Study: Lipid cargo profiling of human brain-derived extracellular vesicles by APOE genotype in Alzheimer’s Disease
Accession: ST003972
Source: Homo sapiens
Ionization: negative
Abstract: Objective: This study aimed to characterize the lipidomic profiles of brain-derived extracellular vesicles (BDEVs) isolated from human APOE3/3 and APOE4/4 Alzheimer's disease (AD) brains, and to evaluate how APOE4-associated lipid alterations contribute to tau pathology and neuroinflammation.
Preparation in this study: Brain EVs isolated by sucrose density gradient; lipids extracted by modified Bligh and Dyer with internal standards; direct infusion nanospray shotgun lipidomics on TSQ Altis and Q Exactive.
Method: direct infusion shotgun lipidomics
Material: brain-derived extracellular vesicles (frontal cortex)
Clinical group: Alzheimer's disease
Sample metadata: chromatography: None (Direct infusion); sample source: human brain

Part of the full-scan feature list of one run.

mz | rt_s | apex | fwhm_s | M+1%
880.498 | 114 | 8.3e4 | 4 | -
744.519 | 114 | 8.0e4 | 5 | -
674.485 | 114 | 8.0e4 | 7 | -
725.477 | 114 | 7.9e4 | 6 | -
975.922 | 114 | 7.7e4 | 15 | -
649.401 | 114 | 7.6e4 | 4 | 92
809.937 | 114 | 7.2e4 | 4 | -
850.931 | 114 | 7.2e4 | 7 | -
681.579 | 114 | 6.7e4 | 3 | -
827.493 | 114 | 6.2e4 | 4 | -
670.960 | 114 | 6.0e4 | 4 | -
794.568 | 114 | 5.9e4 | 6 | -
915.644 | 114 | 5.7e4 | 4 | -
611.096 | 114 | 5.6e4 | 3 | -
820.951 | 114 | 5.4e4 | 6 | -
660.554 | 114 | 4.8e4 | 17 | -
575.948 | 114 | 4.8e4 | 6 | -
594.342 | 114 | 4.6e4 | 9 | -
753.505 | 114 | 4.6e4 | 4 | -
873.679 | 114 | 4.5e4 | 8 | -
927.938 | 114 | 4.2e4 | 8 | -
661.547 | 114 | 4.0e4 | 5 | -
818.955 | 114 | 3.9e4 | 7 | -
590.952 | 114 | 3.5e4 | 4 | -
686.954 | 115 | 2.8e4 | 7 | -
668.576 | 115 | 2.7e4 | 5 | -
737.997 | 115 | 7.8e4 | 4 | -
893.538 | 115 | 6.0e4 | 9 | -
888.937 | 115 | 4.5e4 | 7 | -
723.513 | 115 | 4.1e4 | 3 | -
851.640 | 115 | 4.0e4 | 4 | -
558.955 | 115 | 3.9e4 | 5 | -
886.943 | 115 | 3.8e4 | 7 | -
586.961 | 116 | 3.4e4 | 9 | -
842.953 | 117 | 3.4e4 | 5 | -
570.965 | 117 | 2.7e4 | 3 | -
559.142 | 117 | 2.4e4 | 4 | -
568.970 | 118 | 2.2e4 | 4 | -
937.942 | 119 | 2.3e4 | 2 | -
590.952 | 119 | 2.6e4 | 4 | -
631.488 | 120 | 1.2e5 | 3 | -
779.574 | 120 | 1.1e5 | 3 | -
809.517 | 120 | 1.1e5 | 3 | -
723.981 | 120 | 1.0e5 | 3 | -
859.533 | 120 | 9.5e4 | 3 | -
859.664 | 120 | 9.0e4 | 3 | -
649.903 | 120 | 8.2e4 | 2 | -
844.534 | 120 | 7.1e4 | 3 | -
796.600 | 120 | 6.6e4 | 5 | -
827.521 | 120 | 6.5e4 | 3 | -
658.572 | 120 | 6.2e4 | 6 | -
760.551 | 120 | 6.0e4 | 3 | -
769.503 | 120 | 5.8e4 | 8 | -
763.527 | 120 | 4.8e4 | 5 | -
693.446 | 120 | 4.7e4 | 5 | -
841.535 | 120 | 4.6e4 | 5 | -
594.963 | 120 | 4.6e4 | 9 | -
954.843 | 120 | 4.6e4 | 13 | -
599.320 | 120 | 4.3e4 | 3 | -
878.933 | 120 | 4.3e4 | 7 | -
592.362 | 120 | 4.2e4 | 4 | -
927.937 | 120 | 4.2e4 | 3 | -
738.947 | 120 | 4.1e4 | 6 | -
908.924 | 121 | 6.1e4 | 12 | -
611.096 | 121 | 5.3e4 | 6 | -
857.540 | 121 | 5.1e4 | 5 | -
819.536 | 121 | 4.7e4 | 5 | -
799.566 | 121 | 4.6e4 | 8 | -
855.506 | 121 | 4.6e4 | 15 | -
748.501 | 121 | 4.6e4 | 3 | -
736.952 | 121 | 4.5e4 | 16 | -
756.518 | 121 | 4.4e4 | 4 | -
888.938 | 121 | 4.0e4 | 5 | -
802.959 | 121 | 4.0e4 | 9 | -
786.949 | 121 | 3.8e4 | 6 | -
627.532 | 121 | 3.8e4 | 5 | -
636.957 | 122 | 3.5e4 | 10 | -
586.960 | 123 | 3.4e4 | 2 | -
653.492 | 123 | 3.2e4 | 3 | -
698.471 | 123 | 2.1e4 | 4 | -
935.671 | 125 | 4.6e4 | 4 | -
750.937 | 125 | 4.4e4 | 3 | -
660.449 | 125 | 4.3e4 | 5 | -
776.962 | 125 | 4.2e4 | 3 | -
670.944 | 125 | 4.0e4 | 7 | -
594.342 | 125 | 4.0e4 | 3 | -
619.417 | 126 | 1.2e5 | 3 | -
709.945 | 126 | 1.1e5 | 3 | -
775.936 | 126 | 1.0e5 | 5 | -
759.942 | 126 | 8.6e4 | 3 | -
699.479 | 126 | 4.8e4 | 7 | -
700.940 | 126 | 4.5e4 | 4 | -
842.952 | 126 | 3.7e4 | 6 | -
975.837 | 126 | 3.6e4 | 4 | -
742.958 | 126 | 4.2e4 | 5 | -
793.439 | 126 | 3.7e4 | 5 | -
772.535 | 127 | 4.7e4 | 13 | -
804.938 | 128 | 4.5e4 | 7 | -
846.504 | 128 | 4.0e4 | 3 | -
904.931 | 128 | 3.6e4 | 3 | -
790.537 | 128 | 8.7e4 | 7 | -
892.950 | 128 | 3.8e4 | 3 | -
858.947 | 128 | 3.1e4 | 3 | -
738.505 | 130 | 1.1e5 | 5 | -
973.785 | 130 | 6.9e4 | 13 | -
578.275 | 130 | 5.9e4 | 19 | -
823.565 | 130 | 5.7e4 | 9 | -
638.953 | 130 | 5.5e4 | 12 | -
574.957 | 130 | 5.3e4 | 5 | -
799.566 | 130 | 4.7e4 | 6 | -
876.670 | 130 | 1.3e5 | 6 | -
727.548 | 130 | 1.3e5 | 6 | -
842.934 | 130 | 1.2e5 | 5 | -
826.516 | 130 | 1.2e5 | 5 | -
712.989 | 130 | 1.2e5 | 4 | 135
802.520 | 130 | 1.1e5 | 3 | -
933.536 | 130 | 1.1e5 | 5 | -
726.946 | 130 | 1.1e5 | 3 | -
872.675 | 130 | 1.1e5 | 5 | -
942.927 | 130 | 1.1e5 | 5 | -
584.952 | 130 | 1.1e5 | 4 | -
914.639 | 130 | 1.0e5 | 3 | 70
745.503 | 130 | 1.0e5 | 3 | -
723.479 | 130 | 1.0e5 | 4 | 112
737.495 | 130 | 1.0e5 | 3 | -
681.503 | 130 | 1.0e5 | 6 | -
833.519 | 130 | 9.8e4 | 6 | -
894.626 | 130 | 9.6e4 | 8 | -
808.527 | 130 | 9.2e4 | 4 | -
727.509 | 130 | 9.2e4 | 5 | -
795.597 | 130 | 9.2e4 | 5 | -
556.317 | 130 | 9.2e4 | 4 | -
889.673 | 130 | 9.1e4 | 9 | -
752.501 | 130 | 9.0e4 | 4 | -
582.284 | 130 | 9.0e4 | 2 | -
744.954 | 130 | 8.8e4 | 5 | -
798.530 | 130 | 8.8e4 | 3 | -
901.546 | 130 | 8.7e4 | 4 | -
882.513 | 130 | 8.7e4 | 8 | -
898.509 | 130 | 8.6e4 | 5 | -
861.662 | 130 | 8.5e4 | 5 | -
853.847 | 130 | 8.5e4 | 4 | -
711.981 | 130 | 8.4e4 | 6 | -
653.301 | 130 | 8.3e4 | 4 | -
821.535 | 130 | 7.6e4 | 8 | -
631.545 | 130 | 7.4e4 | 13 | -
601.953 | 130 | 7.2e4 | 4 | -
804.956 | 130 | 7.1e4 | 6 | -
649.401 | 130 | 7.1e4 | 4 | -
821.517 | 130 | 7.0e4 | 4 | -
819.616 | 130 | 7.0e4 | 7 | -
754.516 | 130 | 6.7e4 | 8 | -
858.624 | 130 | 6.6e4 | 12 | -
772.551 | 130 | 5.7e4 | 4 | -
580.964 | 130 | 5.6e4 | 2 | -
875.678 | 130 | 5.6e4 | 16 | -
677.492 | 130 | 5.6e4 | 7 | -
835.647 | 130 | 5.5e4 | 20 | -
769.502 | 130 | 5.4e4 | 5 | -
820.950 | 130 | 5.3e4 | 7 | -
902.935 | 130 | 5.3e4 | 9 | -
807.503 | 130 | 5.2e4 | 4 | -
819.552 | 130 | 4.6e4 | 13 | -
856.931 | 130 | 4.4e4 | 6 | -
824.943 | 130 | 3.8e4 | 6 | -
654.560 | 131 | 1.2e5 | 10 | 51
791.542 | 131 | 1.2e5 | 7 | -
736.506 | 131 | 1.2e5 | 3 | -
728.562 | 131 | 1.1e5 | 4 | -
601.499 | 131 | 1.1e5 | 7 | -
580.326 | 131 | 1.1e5 | 4 | -
932.524 | 131 | 1.1e5 | 4 | -
558.333 | 131 | 1.0e5 | 4 | -
796.514 | 131 | 1.0e5 | 3 | -
844.609 | 131 | 9.8e4 | 4 | -
835.627 | 131 | 9.7e4 | 4 | -
603.476 | 131 | 9.6e4 | 6 | -
782.532 | 131 | 9.6e4 | 4 | -
830.520 | 131 | 9.3e4 | 4 | -
720.860 | 131 | 8.9e4 | 4 | -
685.592 | 131 | 8.7e4 | 4 | -
875.658 | 131 | 8.5e4 | 4 | -
744.520 | 131 | 7.8e4 | 7 | -
808.511 | 131 | 7.7e4 | 3 | -
596.357 | 131 | 7.4e4 | 5 | -
564.330 | 131 | 7.4e4 | 3 | -
743.487 | 131 | 7.2e4 | 7 | -
752.560 | 131 | 7.1e4 | 6 | -
857.540 | 131 | 6.9e4 | 13 | -
800.507 | 131 | 6.6e4 | 6 | -
594.341 | 131 | 6.5e4 | 4 | -
814.524 | 131 | 6.3e4 | 6 | -
774.965 | 131 | 6.2e4 | 9 | -
763.570 | 131 | 6.1e4 | 3 | -
870.514 | 131 | 5.9e4 | 14 | -
854.521 | 131 | 5.9e4 | 9 | -
778.539 | 131 | 5.8e4 | 3 | -
927.938 | 131 | 5.8e4 | 5 | -
763.526 | 131 | 5.7e4 | 4 | -
924.937 | 131 | 5.5e4 | 3 | -
551.956 | 131 | 4.8e4 | 4 | -
807.552 | 131 | 4.8e4 | 7 | -
786.948 | 131 | 4.7e4 | 7 | -
726.481 | 131 | 4.6e4 | 6 | -
570.466 | 131 | 4.3e4 | 5 | -
892.534 | 131 | 8.9e4 | 4 | -
643.555 | 131 | 6.6e4 | 5 | -
949.530 | 131 | 6.4e4 | 12 | -
930.635 | 131 | 6.1e4 | 21 | -
874.940 | 132 | 4.2e4 | 6 | -
942.809 | 134 | 1.1e5 | 6 | -
792.554 | 134 | 9.9e4 | 5 | -
934.943 | 134 | 9.5e4 | 9 | -
844.534 | 134 | 8.5e4 | 6 | -
762.506 | 134 | 8.1e4 | 8 | -
739.510 | 134 | 8.0e4 | 4 | -
986.937 | 134 | 7.5e4 | 17 | -
862.609 | 134 | 7.3e4 | 12 | -
656.511 | 134 | 6.7e4 | 4 | -
564.330 | 134 | 6.6e4 | 16 | -
804.938 | 134 | 6.0e4 | 12 | -
802.959 | 134 | 5.8e4 | 10 | -
817.936 | 134 | 5.6e4 | 3 | -
818.583 | 134 | 5.3e4 | 4 | -
956.925 | 134 | 4.8e4 | 4 | -
710.623 | 134 | 4.4e4 | 4 | -
853.509 | 135 | 9.3e4 | 10 | -
844.948 | 135 | 9.0e4 | 10 | -
937.942 | 135 | 5.6e4 | 12 | -
865.656 | 136 | 1.3e5 | 3 | -
794.951 | 136 | 1.1e5 | 26 | -
658.527 | 136 | 1.1e5 | 4 | -
859.531 | 136 | 9.8e4 | 3 | -
742.498 | 136 | 8.3e4 | 3 | -
918.666 | 136 | 8.1e4 | 5 | -
850.647 | 136 | 8.0e4 | 9 | -
917.541 | 136 | 7.9e4 | 6 | -
958.920 | 136 | 7.7e4 | 7 | -
973.785 | 136 | 7.4e4 | 6 | -
850.524 | 136 | 7.1e4 | 6 | -
881.520 | 136 | 6.9e4 | 6 | -
893.538 | 136 | 6.9e4 | 12 | -
670.592 | 136 | 6.3e4 | 7 | -
936.843 | 136 | 6.2e4 | 14 | -
796.599 | 136 | 5.8e4 | 16 | -
954.843 | 136 | 5.4e4 | 25 | -
567.950 | 136 | 5.1e4 | 9 | -
819.535 | 136 | 4.9e4 | 8 | -
901.546 | 136 | 1.1e5 | 8 | 61
807.503 | 137 | 6.0e4 | 5 | -
620.945 | 137 | 5.4e4 | 6 | -
888.937 | 137 | 4.7e4 | 7 | -
842.952 | 137 | 4.6e4 | 4 | -
818.954 | 137 | 4.1e4 | 4 | -
806.533 | 138 | 1.2e5 | 7 | -
968.945 | 138 | 1.2e5 | 2 | -
826.490 | 138 | 1.1e5 | 6 | -
768.958 | 138 | 8.6e4 | 4 | -
728.012 | 138 | 8.3e4 | 9 | -
736.487 | 138 | 7.1e4 | 9 | -
765.528 | 138 | 6.2e4 | 18 | -
658.573 | 138 | 6.1e4 | 2 | -
622.373 | 138 | 5.8e4 | 5 | -
792.955 | 138 | 5.7e4 | 26 | -
682.508 | 138 | 5.0e4 | 5 | -
920.946 | 138 | 4.8e4 | 6 | -
770.937 | 138 | 4.5e4 | 4 | -
727.492 | 138 | 4.1e4 | 5 | -
597.429 | 138 | 3.7e4 | 4 | -
659.551 | 139 | 1.2e5 | 6 | -
900.624 | 139 | 9.0e4 | 7 | -
886.943 | 139 | 4.7e4 | 19 | -
855.506 | 139 | 4.7e4 | 7 | -
974.790 | 139 | 4.1e4 | 4 | -
594.963 | 139 | 4.1e4 | 6 | -
808.931 | 139 | 4.9e4 | 6 | -
586.960 | 139 | 2.2e4 | 5 | -
723.479 | 141 | 1.3e5 | 3 | -
619.918 | 141 | 1.1e5 | 2 | -
882.513 | 141 | 1.0e5 | 3 | -
880.498 | 141 | 9.8e4 | 8 | -
844.609 | 141 | 9.4e4 | 3 | -
740.538 | 141 | 9.2e4 | 3 | -
625.944 | 141 | 7.3e4 | 8 | -
871.950 | 141 | 5.7e4 | 6 | -
592.363 | 141 | 5.6e4 | 10 | -
644.960 | 141 | 4.8e4 | 5 | -
927.938 | 141 | 4.6e4 | 4 | -
890.602 | 141 | 4.0e4 | 7 | -
779.572 | 141 | 1.2e5 | 3 | -
728.561 | 141 | 1.2e5 | 3 | -
556.317 | 141 | 1.0e5 | 3 | -
667.944 | 141 | 1.0e5 | 4 | -
649.401 | 141 | 9.1e4 | 3 | -
812.509 | 141 | 8.5e4 | 9 | -
819.552 | 141 | 8.4e4 | 3 | -
803.527 | 141 | 8.4e4 | 2 | -
735.520 | 141 | 7.2e4 | 6 | -
631.508 | 141 | 6.0e4 | 5 | -
838.525 | 141 | 5.3e4 | 5 | -
943.804 | 141 | 5.1e4 | 6 | -
601.953 | 141 | 5.0e4 | 6 | -
834.950 | 141 | 5.0e4 | 11 | -
620.945 | 141 | 4.6e4 | 5 | -
821.517 | 144 | 5.9e4 | 9 | -
619.416 | 144 | 1.2e5 | 4 | -
825.932 | 144 | 9.6e4 | 5 | -
717.941 | 144 | 5.9e4 | 7 | -
800.934 | 144 | 5.9e4 | 4 | -
852.664 | 144 | 4.8e4 | 5 | -
610.451 | 144 | 4.2e4 | 6 | -
752.850 | 144 | 3.4e4 | 5 | -
786.567 | 145 | 1.3e5 | 3 | -
767.542 | 145 | 1.3e5 | 4 | -
866.593 | 145 | 1.2e5 | 4 | 53
856.537 | 145 | 1.2e5 | 3 | 46
858.660 | 145 | 1.2e5 | 3 | -
913.582 | 145 | 1.2e5 | 4 | 58
976.931 | 145 | 1.2e5 | 8 | -
875.658 | 145 | 1.2e5 | 3 | -
713.494 | 145 | 1.2e5 | 4 | -
791.557 | 145 | 1.2e5 | 4 | -
738.504 | 145 | 1.2e5 | 4 | -
842.593 | 145 | 1.2e5 | 5 | 65
850.665 | 145 | 1.2e5 | 3 | -
592.949 | 145 | 1.2e5 | 7 | -
822.529 | 145 | 1.1e5 | 3 | -
809.517 | 145 | 1.1e5 | 4 | -
862.554 | 145 | 1.1e5 | 4 | -
780.569 | 145 | 1.1e5 | 3 | -
711.981 | 145 | 1.1e5 | 3 | 115
764.523 | 145 | 1.1e5 | 3 | -
852.576 | 145 | 1.1e5 | 4 | -
803.564 | 145 | 1.1e5 | 4 | -
826.516 | 145 | 1.1e5 | 3 | -
762.566 | 145 | 1.0e5 | 3 | -
823.531 | 145 | 1.0e5 | 4 | -
846.640 | 145 | 1.0e5 | 4 | -
862.636 | 145 | 1.0e5 | 4 | 82
830.520 | 145 | 1.0e5 | 4 | -
877.674 | 145 | 9.9e4 | 4 | -
861.662 | 145 | 9.5e4 | 3 | -
741.504 | 145 | 9.3e4 | 3 | -
580.326 | 145 | 9.2e4 | 4 | -
804.516 | 145 | 9.2e4 | 3 | 47
759.519 | 145 | 9.0e4 | 4 | -
728.562 | 145 | 8.4e4 | 3 | -
856.499 | 145 | 8.4e4 | 3 | -
796.514 | 145 | 8.3e4 | 4 | -
846.661 | 145 | 8.3e4 | 3 | -
778.517 | 145 | 8.1e4 | 7 | -
902.606 | 145 | 8.0e4 | 3 | -
676.949 | 145 | 8.0e4 | 10 | -
823.628 | 145 | 7.9e4 | 3 | -
874.609 | 145 | 7.9e4 | 3 | -
901.546 | 145 | 7.7e4 | 5 | -
925.926 | 145 | 7.6e4 | 4 | -
827.559 | 145 | 7.6e4 | 2 | -
754.516 | 145 | 7.5e4 | 4 | -
900.624 | 145 | 7.2e4 | 4 | -
659.520 | 145 | 7.0e4 | 3 | -
696.607 | 145 | 6.9e4 | 23 | -
737.997 | 145 | 6.7e4 | 4 | -
649.902 | 145 | 6.6e4 | 4 | -
893.538 | 145 | 6.5e4 | 3 | -
908.925 | 145 | 6.3e4 | 7 | -
954.928 | 145 | 6.2e4 | 7 | -
821.535 | 145 | 6.1e4 | 12 | -
875.929 | 145 | 6.1e4 | 5 | -
723.512 | 145 | 5.9e4 | 3 | -
781.521 | 145 | 5.5e4 | 7 | -
842.628 | 145 | 5.4e4 | 9 | -
757.503 | 145 | 5.4e4 | 7 | -
753.505 | 145 | 5.3e4 | 10 | -
800.506 | 145 | 5.1e4 | 6 | -
594.341 | 145 | 5.1e4 | 12 | -
700.501 | 145 | 5.0e4 | 7 | -
874.941 | 145 | 5.0e4 | 6 | -
819.518 | 145 | 5.0e4 | 4 | -
776.961 | 145 | 4.9e4 | 8 | -
836.619 | 145 | 4.8e4 | 5 | -
635.385 | 145 | 4.5e4 | 6 | -
778.539 | 145 | 4.5e4 | 5 | -
858.947 | 145 | 4.3e4 | 10 | -
828.537 | 145 | 4.3e4 | 5 | -
914.503 | 145 | 4.2e4 | 5 | -
851.562 | 145 | 4.2e4 | 3 | -
819.535 | 145 | 4.2e4 | 3 | -
861.946 | 145 | 4.1e4 | 6 | -
806.547 | 145 | 1.1e5 | 3 | -
674.485 | 145 | 8.6e4 | 4 | -
840.532 | 145 | 8.6e4 | 3 | -
746.513 | 145 | 8.4e4 | 4 | -
877.628 | 145 | 7.8e4 | 4 | -
784.508 | 145 | 7.0e4 | 5 | -
842.548 | 145 | 6.4e4 | 5 | -
886.942 | 145 | 6.4e4 | 4 | -
846.504 | 145 | 5.5e4 | 12 | -
670.592 | 145 | 5.4e4 | 5 | -
915.643 | 145 | 4.9e4 | 3 | -
